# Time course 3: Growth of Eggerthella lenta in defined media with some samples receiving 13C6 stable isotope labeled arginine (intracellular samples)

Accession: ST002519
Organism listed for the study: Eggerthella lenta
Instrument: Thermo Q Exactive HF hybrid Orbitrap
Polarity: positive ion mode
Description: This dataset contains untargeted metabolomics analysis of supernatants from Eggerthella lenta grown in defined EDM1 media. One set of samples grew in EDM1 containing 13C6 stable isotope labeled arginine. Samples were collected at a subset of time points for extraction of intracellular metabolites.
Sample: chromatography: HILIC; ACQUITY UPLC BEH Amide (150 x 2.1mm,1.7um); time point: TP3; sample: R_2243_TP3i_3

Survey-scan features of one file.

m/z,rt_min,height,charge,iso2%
86.1118,6.97,1.1e5,-,-
86.0826,6.97,1.1e5,-,-
212.8527,6.97,6.3e4,-,-
77.0390,6.98,5.3e5,1,-
70.0653,6.98,3.2e5,-,-
150.0585,6.98,2.0e5,-,-
176.0918,6.98,1.6e5,-,-
184.1337,6.98,5.0e4,-,-
76.0394,6.98,4.0e4,-,-
122.0966,6.99,9.4e4,-,-
126.1028,6.99,6.4e4,-,-
266.1520,6.99,4.8e4,-,-
131.6769,7.00,4.1e4,-,-
214.1448,7.01,2.1e5,-,-
152.0476,7.01,6.1e4,-,-
184.1813,7.01,5.5e4,-,-
228.1053,7.01,5.0e4,-,-
353.9444,7.01,4.4e4,-,-
214.2115,7.01,4.1e4,-,-
196.1804,7.02,1.2e5,-,-
200.1643,7.02,7.4e4,-,-
214.0604,7.02,6.7e4,-,-
174.8959,7.02,5.3e4,-,-
60.0640,7.03,7.9e4,-,-
268.8547,7.03,5.1e4,-,-
60.0559,7.04,8.0e4,-,-
233.1217,7.04,4.2e4,-,-
197.1681,7.05,6.9e4,-,-
196.1194,7.05,4.6e4,-,-
139.9151,7.06,6.4e4,-,-
77.0389,7.07,5.8e5,1,-
198.1769,7.07,1.6e5,-,-
214.1191,7.07,6.2e4,-,-
231.1029,7.07,5.3e4,-,-
258.1270,7.07,4.1e4,-,-
74.0978,7.09,1.3e5,-,-
74.0984,7.09,1.2e5,-,-
229.1553,7.09,4.6e4,-,-
214.0707,7.10,2.9e5,-,-
182.0818,7.10,7.2e4,-,-
196.1533,7.10,4.8e4,-,-
207.1419,7.11,2.5e5,-,-
269.9831,7.11,2.1e5,-,-
204.1237,7.11,9.3e4,-,-
192.0404,7.11,4.6e4,-,-
232.0271,7.12,4.6e5,-,-
237.0869,7.12,1.7e5,-,-
345.1847,7.12,1.7e5,-,-
181.1391,7.12,1.4e5,-,-
254.0087,7.12,1.2e5,-,-
448.2108,7.12,1.1e5,-,-
273.0537,7.12,1.0e5,-,-
317.1164,7.12,7.1e4,-,-
447.2032,7.12,7.1e4,-,-
234.0271,7.12,7.1e4,-,-
263.0247,7.12,5.9e4,-,-
362.1139,7.12,5.9e4,-,-
277.0248,7.12,5.8e4,-,-
363.1216,7.12,5.1e4,-,-
259.9538,7.12,5.1e4,-,-
400.0703,7.12,4.8e4,-,-
138.1142,7.12,4.7e4,-,-
128.1071,7.12,4.6e4,-,-
156.0424,7.12,4.5e4,-,-
283.9984,7.12,4.4e4,-,-
80.0496,7.12,4.2e4,-,-
115.0756,7.12,4.2e4,-,-
319.1167,7.12,4.2e4,-,-
77.0374,7.13,6.3e4,-,-
132.5299,7.13,5.3e4,-,-
131.6758,7.13,5.1e4,-,-
130.0865,7.14,3.7e5,-,-
221.0927,7.14,1.9e5,-,-
214.0672,7.14,1.5e5,-,-
228.1967,7.14,7.4e4,-,-
221.9986,7.14,4.9e4,-,-
219.0483,7.14,4.7e4,-,-
70.0653,7.15,4.2e5,-,-
97.0762,7.15,2.2e5,-,-
215.0113,7.15,9.8e4,-,-
116.0838,7.15,5.5e4,-,-
137.0688,7.16,1.1e5,-,-
214.1225,7.16,8.3e4,-,-
214.0604,7.16,8.1e4,-,-
197.1681,7.17,5.0e4,-,-
196.1802,7.18,1.0e5,-,-
182.1654,7.18,4.7e4,-,-
214.2036,7.18,4.5e4,-,-
119.0857,7.18,4.4e4,-,-
62.0603,7.19,2.2e5,-,-
214.0357,7.19,1.2e5,-,-
214.1192,7.19,1.1e5,-,-
214.0486,7.19,5.1e4,-,-
139.0504,7.19,5.0e4,-,-
214.0398,7.19,4.9e4,-,-
77.0390,7.21,4.9e5,-,-
120.1035,7.21,3.4e5,-,-
106.0864,7.21,3.0e5,-,-
214.1476,7.21,2.6e5,-,-
60.0446,7.21,2.0e5,-,-
196.1616,7.21,1.7e5,-,-
231.1109,7.21,1.1e5,1,-
214.0638,7.21,1.0e5,-,-
197.1682,7.21,5.0e4,-,-
140.9959,7.21,4.5e4,-,-
184.1337,7.21,4.0e4,-,-
198.1770,7.22,1.6e5,-,-
122.0966,7.22,9.4e4,-,-
231.1030,7.22,5.8e4,-,-
73.0762,7.23,1.3e5,-,-
172.9567,7.23,8.7e4,-,-
141.9588,7.24,4.9e5,-,-
138.1027,7.24,8.9e4,-,-
121.9663,7.24,4.7e4,-,-
138.9955,7.24,4.0e4,-,-
257.1613,7.25,1.0e5,-,-
198.1814,7.26,8.0e4,-,-
113.9639,7.27,7.3e4,-,-
103.9557,7.27,5.4e4,-,-
196.1527,7.27,4.8e4,-,-
131.9299,7.27,4.1e4,-,-
209.9459,7.27,4.0e4,-,-
187.0580,7.28,1.5e5,-,-
159.9695,7.28,1.1e5,-,-
196.1798,7.28,1.0e5,-,-
97.9689,7.28,1.0e5,-,-
203.0318,7.28,4.8e4,-,-
144.9824,7.29,6.2e5,1,-
90.0551,7.29,2.6e5,-,-
167.1544,7.29,9.6e4,-,-
216.0809,7.29,7.7e4,-,-
196.1561,7.29,5.8e4,-,-
287.8891,7.29,4.9e4,-,-
223.9883,7.29,4.5e4,-,-
141.1389,7.30,4.0e4,-,-
153.1024,7.32,3.3e5,1,-
60.0446,7.33,1.8e5,-,-
74.0602,7.33,1.4e5,-,-
213.2124,7.33,1.0e5,-,-
102.0550,7.34,1.5e5,-,-
353.0292,7.35,2.2e5,-,-
151.0580,7.35,1.7e5,-,-
249.9830,7.35,1.4e5,-,-
245.0046,7.35,1.3e5,-,-
181.1391,7.35,1.1e5,-,-
375.0109,7.35,1.1e5,-,-
61.0108,7.35,8.7e4,-,-
87.0264,7.35,8.0e4,-,-
248.9752,7.35,7.8e4,-,-
377.0117,7.35,7.5e4,-,-
352.0214,7.35,7.4e4,-,-
138.1142,7.35,5.7e4,-,-
121.0875,7.35,5.1e4,-,-
209.9970,7.35,5.0e4,-,-
355.0287,7.35,5.0e4,-,-
151.0553,7.35,5.0e4,-,-
239.9543,7.35,4.9e4,-,-
138.0552,7.36,2.1e5,-,-
194.0225,7.36,1.7e5,-,-
271.9656,7.36,1.5e5,-,-
122.0813,7.36,1.5e5,-,-
127.0868,7.36,5.2e4,-,-
158.0947,7.38,7.7e4,-,-
215.1043,7.38,7.4e4,-,-
70.0653,7.39,3.0e5,-,-
88.0758,7.39,1.6e5,-,-
104.0707,7.39,1.4e5,-,-
84.0809,7.39,1.4e5,-,-
95.0493,7.40,1.5e5,1,-
86.0602,7.40,1.3e5,-,-
214.1503,7.40,1.3e5,-,-
172.9567,7.40,5.8e4,-,-
214.1397,7.40,4.6e4,-,-
142.9483,7.41,7.4e4,-,-
214.0566,7.41,5.7e4,-,-
213.2073,7.41,5.4e4,-,-
99.0918,7.43,5.0e4,-,-
210.1248,7.44,5.9e4,-,-
209.9460,7.44,4.1e4,-,-
74.0989,7.46,5.2e4,-,-
146.9806,7.47,2.2e5,1,-
194.1180,7.48,2.9e5,1,-
122.0636,7.48,1.2e5,-,-
74.0983,7.48,9.8e4,-,-
214.0707,7.49,2.4e5,1,-
105.0700,7.49,1.2e5,-,-
214.0569,7.50,5.3e4,-,-
87.0919,7.53,6.3e5,-,-
130.0865,7.54,1.7e5,-,-
95.0493,7.54,1.5e5,-,-
84.0809,7.54,1.2e5,-,-
186.9813,7.54,5.3e4,-,-
139.9881,7.54,4.3e4,-,-
214.1092,7.55,1.4e5,-,-
184.9856,7.55,1.0e5,-,-
107.9669,7.57,4.8e4,-,-
70.0653,7.59,6.2e5,-,-
75.1001,7.59,1.8e5,-,-
164.9302,7.59,5.7e4,-,-
304.8937,7.59,5.3e4,-,-
89.1074,7.60,6.3e4,-,-
154.0953,7.62,2.5e5,-,-
98.0602,7.62,1.4e5,-,-
226.0455,7.64,3.2e5,-,-
362.0203,7.64,1.3e5,-,-
231.0912,7.64,1.2e5,-,-
165.0550,7.64,9.7e4,-,-
294.0329,7.64,5.7e4,-,-
136.0759,7.65,2.4e5,-,-
214.1492,7.65,1.9e5,-,-
140.0685,7.65,5.6e4,-,-
64.0160,7.66,5.6e5,-,-
362.9268,7.66,4.9e5,-,-
294.9394,7.66,2.9e5,-,-
218.1517,7.66,2.0e5,-,-
498.9020,7.66,1.6e5,-,-
566.8894,7.66,1.1e5,-,-
165.0638,7.66,8.1e4,-,-
220.1677,7.66,8.1e4,-,-
116.1186,7.66,6.0e4,-,-
634.8768,7.66,5.6e4,-,-
702.8640,7.66,4.6e4,-,-
430.9146,7.67,3.1e5,-,-
569.9752,7.67,5.6e4,-,-
262.0776,7.67,4.7e4,-,-
240.0958,7.68,3.3e5,-,-
434.0004,7.68,1.3e5,-,-
366.0129,7.68,1.2e5,-,-
501.9878,7.68,9.9e4,-,-
234.0349,7.68,8.0e4,-,-
567.9596,7.68,5.2e4,-,-
635.9473,7.68,4.0e4,-,-
296.0097,7.70,6.2e5,-,-
165.1316,7.70,3.5e5,1,-
298.0254,7.70,3.4e5,-,-
363.9972,7.70,2.2e5,-,-
218.1138,7.70,2.0e5,-,-
431.9848,7.70,1.9e5,-,-
116.4224,7.70,1.8e5,-,-
115.7205,7.70,1.8e5,-,-
230.0377,7.70,1.6e5,-,-
433.0551,7.70,1.4e5,-,-
201.0875,7.70,1.4e5,-,-
435.0711,7.70,1.3e5,-,-
211.0697,7.70,1.2e5,-,-
115.7184,7.70,1.1e5,-,-
499.9725,7.70,1.1e5,-,-
189.0871,7.70,1.1e5,-,-
180.0747,7.70,1.0e5,-,-
503.0587,7.70,7.5e4,-,-
185.1150,7.70,6.8e4,-,-
504.1285,7.70,6.3e4,-,-
571.0459,7.70,5.6e4,-,-
256.0174,7.70,4.9e4,-,-
126.0551,7.70,4.7e4,-,-
501.0423,7.70,4.6e4,-,-
109.0762,7.70,4.6e4,-,-
212.0529,7.70,4.5e4,-,-
99.0555,7.70,4.4e4,-,-
143.0818,7.70,6.2e5,1,-
120.1036,7.70,4.3e5,-,-
329.1536,7.70,1.3e5,-,-
331.1690,7.70,9.6e4,-,-
146.1177,7.70,6.6e4,-,-
369.0990,7.70,4.8e4,-,-
365.0676,7.71,1.6e5,-,-
367.0832,7.71,8.1e4,-,-
68.0496,7.71,6.4e4,-,-
77.0390,7.72,5.2e5,-,-
138.0527,7.72,3.4e5,-,-
297.0802,7.72,2.0e5,-,-
434.1252,7.72,1.9e5,-,-
214.0355,7.72,1.8e5,-,-
436.1411,7.72,1.2e5,-,-
311.2335,7.72,6.9e4,-,-
87.0442,7.72,3.9e4,-,-
116.0489,7.73,3.4e5,-,-
92.0370,7.73,1.7e5,-,-
170.1291,7.73,7.3e4,-,-
170.1178,7.73,5.2e4,-,-
197.1670,7.73,4.9e4,-,-
214.9720,7.74,1.6e5,-,-
111.0918,7.74,1.5e5,-,-
105.0700,7.74,1.4e5,-,-
181.1391,7.74,7.4e4,-,-
214.0707,7.75,3.5e5,-,-
90.0551,7.75,3.3e5,-,-
214.1472,7.75,2.9e5,-,-
95.0493,7.75,1.9e5,-,-
100.1122,7.75,1.6e5,-,-
196.2195,7.75,5.2e4,-,-
200.0743,7.75,4.3e4,-,-
77.0390,7.77,6.1e5,1,-
214.1123,7.77,2.4e5,-,-
88.0758,7.77,2.3e5,-,-
198.1770,7.77,1.8e5,-,-
213.2131,7.77,1.6e5,-,-
229.1554,7.77,8.7e4,-,-
216.9232,7.77,7.4e4,-,-
243.9426,7.77,6.2e4,-,-
214.1296,7.77,6.2e4,-,-
159.0268,7.77,4.6e4,-,-
85.0761,7.78,1.3e5,-,-
162.9072,7.78,8.0e4,-,-
130.0977,7.78,6.9e4,-,-
214.1340,7.78,4.6e4,-,-
213.9748,7.78,4.2e4,-,-
139.0980,7.79,7.0e4,-,-
148.0429,7.79,6.4e4,-,-
184.8894,7.79,4.9e4,-,-
74.0787,7.79,4.5e4,-,-
250.1779,7.80,6.9e4,-,-
214.0545,7.80,6.8e4,-,-
252.0456,7.80,5.5e4,-,-
102.1279,7.81,1.9e5,-,-
122.0966,7.81,1.1e5,-,-
60.0639,7.82,5.7e4,-,-
195.1228,7.82,4.7e4,-,-
128.0821,7.82,3.9e4,-,-
90.0551,7.83,4.0e5,-,-
214.0323,7.83,3.2e5,1,-
60.0447,7.83,2.6e5,-,-
107.9669,7.83,1.1e5,-,-
164.9302,7.83,9.5e4,-,-
228.1053,7.83,7.3e4,-,-
233.1220,7.83,5.5e4,-,-
209.9460,7.83,5.4e4,-,-
113.9638,7.83,5.0e4,-,-
372.8823,7.83,4.6e4,-,-
209.0923,7.83,4.4e4,-,-
77.0389,7.84,6.9e5,-,-
104.0707,7.84,3.6e5,-,-
214.1092,7.84,3.4e5,-,-
214.1442,7.84,2.5e5,-,-
304.8946,7.84,1.1e5,-,-
142.9482,7.84,1.0e5,-,-
119.0857,7.84,6.7e4,-,-
218.1533,7.84,5.9e4,-,-
118.0689,7.84,5.5e4,-,-
196.1877,7.84,4.6e4,-,-
148.0970,7.85,4.5e5,1,-
196.1782,7.85,1.6e5,-,-
214.1191,7.87,1.1e5,-,-
127.0504,7.87,4.6e4,-,-
170.0965,7.88,7.2e4,-,-
60.0447,7.89,3.0e5,-,-
171.1857,7.89,8.1e4,-,-
157.0838,7.89,6.3e4,-,-
214.1500,7.90,2.4e5,-,-
174.1280,7.90,6.4e4,-,-
214.1390,7.90,6.2e4,-,-
196.1201,7.90,5.9e4,-,-
140.9969,7.90,5.5e4,-,-
189.1350,7.92,6.3e5,1,-
70.0653,7.92,4.1e5,-,-
120.0657,7.92,2.2e5,-,-
88.0758,7.92,2.1e5,-,-
196.1540,7.92,8.9e4,-,-
60.0558,7.92,7.4e4,-,-
214.0500,7.92,6.7e4,-,-
231.0911,7.92,5.6e4,-,-
200.0745,7.92,4.3e4,-,-
190.1231,7.92,4.1e4,-,-
92.0370,7.93,2.2e5,-,-
196.1801,7.93,1.6e5,-,-
214.1224,7.93,8.3e4,-,-
139.0504,7.93,5.0e4,-,-
155.1181,7.93,4.1e4,-,-
95.0493,7.94,2.5e5,-,-
196.1616,7.94,1.9e5,-,-
78.0422,7.94,4.3e4,-,-
239.1063,7.95,4.9e4,-,-
117.0741,7.96,2.4e5,-,-
88.0758,7.96,1.8e5,-,-
584.3584,7.96,4.6e4,-,-
118.0699,7.96,4.3e4,-,-
198.1959,7.98,5.9e4,-,-
214.0672,7.99,2.0e5,-,-
124.0758,7.99,5.4e4,-,-
196.1501,7.99,4.0e4,-,-
70.0653,8.00,3.1e5,-,-
134.0602,8.00,1.8e5,-,-
214.0605,8.00,1.5e5,-,-
214.1158,8.00,1.4e5,-,-
215.1049,8.00,9.3e4,-,-
274.2743,8.00,4.1e4,-,-
151.0867,8.01,4.2e4,-,-
214.1326,8.01,4.0e4,-,-
132.0770,8.02,5.4e5,1,-
60.0446,8.02,3.3e5,-,-
189.1237,8.02,1.7e5,-,-
214.9776,8.02,9.5e4,-,-
213.2073,8.02,9.5e4,-,-
196.1836,8.02,7.7e4,-,-
214.0537,8.02,6.9e4,-,-
540.3316,8.02,4.2e4,-,-
134.0191,8.03,8.0e4,-,-
233.1220,8.03,5.7e4,-,-
214.0297,8.04,2.8e5,-,-
196.1805,8.04,1.7e5,-,-
